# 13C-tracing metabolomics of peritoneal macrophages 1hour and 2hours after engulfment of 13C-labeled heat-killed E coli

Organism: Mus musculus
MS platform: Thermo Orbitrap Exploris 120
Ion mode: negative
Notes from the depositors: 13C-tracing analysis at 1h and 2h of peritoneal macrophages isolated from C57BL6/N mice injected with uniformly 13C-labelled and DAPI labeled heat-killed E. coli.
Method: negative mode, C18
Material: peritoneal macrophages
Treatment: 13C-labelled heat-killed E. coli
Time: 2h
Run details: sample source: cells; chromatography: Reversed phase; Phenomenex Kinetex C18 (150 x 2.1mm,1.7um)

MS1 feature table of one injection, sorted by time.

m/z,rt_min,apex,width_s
158.893,0.05,1.1e5,2
162.893,0.05,3.1e5,2
187.010,0.05,6.7e4,2
143.916,0.06,2.6e5,2
160.893,0.07,2.1e5,5
161.894,0.07,1.3e5,10
158.893,0.07,1.1e5,18
120.032,0.08,1.9e5,2
162.893,0.08,3.0e5,1
143.916,0.08,2.4e5,2
159.894,0.09,2.0e5,9
134.895,0.09,1.8e5,2
187.010,0.09,7.2e4,2
78.919,0.12,3.5e5,3
162.893,0.12,3.0e5,4
120.032,0.12,2.3e5,3
143.916,0.13,2.3e5,2
160.893,0.13,1.8e5,2
75.009,0.13,1.3e5,2
89.024,0.14,8.6e4,2
141.017,0.16,3.0e5,11
127.001,0.16,3.5e5,6
75.009,0.17,1.3e5,4
187.010,0.17,7.2e4,18
78.919,0.18,3.7e5,2
89.024,0.18,8.5e4,4
162.893,0.19,2.8e5,5
134.895,0.19,2.1e5,1
161.894,0.20,1.2e5,4
126.965,0.20,4.1e5,6
143.916,0.20,2.4e5,9
120.032,0.20,2.4e5,4
68.014,0.20,1.2e5,4
127.001,0.22,3.3e5,2
120.032,0.22,2.3e5,1
78.919,0.23,3.4e5,3
112.986,0.24,4.9e5,5
80.002,0.24,7.4e4,8
68.014,0.24,1.1e5,4
89.024,0.24,8.0e4,3
78.919,0.24,3.4e5,1
161.894,0.25,1.1e5,1
75.009,0.28,1.4e5,6
159.894,0.29,1.8e5,4
141.017,0.29,2.7e5,2
78.919,0.30,3.5e5,3
127.001,0.30,3.5e5,7
160.893,0.30,1.9e5,5
134.895,0.30,2.8e5,2
136.892,0.30,8.3e4,9
80.917,0.32,3.6e5,2
162.893,0.32,2.6e5,2
120.032,0.32,2.4e5,6
161.894,0.33,1.1e5,4
126.965,0.34,4.1e5,4
162.893,0.34,2.6e5,1
116.972,0.34,8.7e4,2
159.894,0.35,1.6e5,6
143.916,0.36,2.2e5,3
126.965,0.36,4.0e5,2
160.893,0.37,1.7e5,3
80.917,0.38,3.7e5,8
78.919,0.38,3.4e5,2
134.895,0.38,2.6e5,5
127.001,0.39,3.7e5,1
141.017,0.40,2.9e5,7
143.916,0.40,2.1e5,2
773.534,0.40,7.2e4,2
885.550,0.40,6.7e4,2
162.893,0.41,2.6e5,6
127.001,0.42,3.3e5,1
158.893,0.42,9.8e4,5
78.919,0.42,3.5e5,3
160.893,0.42,1.8e5,6
75.009,0.42,1.3e5,4
161.894,0.43,1.1e5,14
141.017,0.44,2.8e5,2
78.919,0.46,3.5e5,2
112.986,0.46,5.2e5,9
159.894,0.46,1.7e5,4
158.893,0.46,8.7e4,1
141.017,0.47,2.8e5,1
112.986,0.49,5.0e5,5
78.919,0.49,3.5e5,2
134.895,0.49,2.8e5,4
162.893,0.49,2.5e5,2
755.398,0.50,2.9e5,2
718.374,0.50,1.8e5,2
717.872,0.50,1.1e5,2
753.893,0.50,9.1e4,2
717.371,0.50,7.2e4,2
579.027,0.51,7.3e4,2
78.919,0.51,3.8e5,1
96.960,0.52,4.9e5,1
143.916,0.52,3.8e5,7
162.893,0.52,2.8e5,4
160.893,0.52,1.9e5,4
159.894,0.52,1.7e5,4
342.998,0.52,1.5e5,1
158.893,0.52,9.6e4,5
289.068,0.52,8.4e4,2
318.512,0.52,1.7e5,3
716.995,0.52,9.6e4,1
360.971,0.52,6.9e4,3
368.985,0.52,6.5e5,2
126.965,0.52,5.2e5,9
695.013,0.52,4.9e5,1
78.919,0.52,4.2e5,1
172.998,0.52,4.1e5,2
275.089,0.52,1.5e5,2
173.996,0.52,1.5e5,2
699.005,0.52,1.1e5,1
368.999,0.52,1.1e5,5
305.069,0.52,8.3e4,1
193.026,0.52,8.0e4,1
275.017,0.53,5.2e5,4
80.917,0.53,4.8e5,5
341.999,0.53,4.2e5,2
282.953,0.53,4.2e5,3
444.971,0.53,3.5e5,1
356.992,0.53,3.0e5,2
565.048,0.53,2.3e5,2
532.996,0.53,2.3e5,2
629.135,0.53,2.3e5,2
389.051,0.53,2.2e5,2
613.140,0.53,1.9e5,2
152.986,0.53,1.8e5,2
693.013,0.53,1.6e5,2
261.073,0.53,1.6e5,2
78.959,0.53,1.5e5,1
366.985,0.53,1.4e5,2
446.966,0.53,1.4e5,2
677.041,0.53,1.0e5,1
335.048,0.53,9.0e4,2
247.057,0.53,8.7e4,2
535.037,0.53,7.4e4,2
98.956,0.53,6.7e4,2
243.062,0.53,6.7e4,2
137.028,0.53,5.2e5,4
606.075,0.53,5.0e5,2
143.916,0.53,3.7e5,2
134.018,0.53,3.1e5,4
343.008,0.53,1.6e5,3
210.029,0.53,1.3e5,2
206.968,0.53,1.2e5,2
302.534,0.53,9.0e4,2
402.995,0.53,8.1e4,4
136.024,0.53,7.5e4,2
588.075,0.53,7.1e4,2
308.978,0.53,6.6e4,5
353.995,0.53,6.6e4,4
215.937,0.54,1.7e5,2
215.067,0.54,1.5e5,4
174.956,0.54,1.3e5,2
187.010,0.54,7.5e4,8
121.033,0.54,6.5e4,2
202.987,0.54,5.4e5,2
116.929,0.54,4.3e5,6
607.033,0.54,9.4e4,1
471.252,0.54,8.6e4,2
391.009,0.54,7.3e4,2
73.029,0.54,6.6e4,4
268.916,0.55,6.4e5,1
217.003,0.55,4.0e5,3
381.698,0.55,2.3e5,2
477.077,0.55,1.8e5,4
358.948,0.55,1.5e5,2
764.402,0.55,1.1e5,2
381.196,0.55,7.6e4,2
284.911,0.55,5.6e5,1
149.056,0.55,4.3e5,1
426.022,0.55,3.0e5,3
289.033,0.55,2.9e5,2
461.082,0.55,2.6e5,1
399.010,0.55,2.6e5,2
429.021,0.55,1.7e5,2
326.980,0.55,1.2e5,2
489.042,0.55,1.1e5,2
164.957,0.55,9.9e4,1
187.996,0.55,9.7e4,2
269.916,0.55,7.5e4,1
519.052,0.55,6.9e4,2
415.005,0.56,2.7e5,2
446.975,0.56,1.7e5,2
425.081,0.56,1.5e5,3
262.033,0.56,1.3e5,2
378.981,0.56,8.3e4,1
427.008,0.56,8.0e4,1
370.979,0.56,5.4e5,4
444.980,0.56,4.8e5,2
274.105,0.56,2.5e5,2
260.089,0.56,2.1e5,2
542.957,0.56,1.9e5,1
219.062,0.56,1.9e5,3
364.944,0.56,1.8e5,2
266.958,0.56,1.6e5,2
442.980,0.56,1.5e5,2
510.087,0.56,1.4e5,2
539.949,0.56,1.3e5,1
454.976,0.56,1.3e5,1
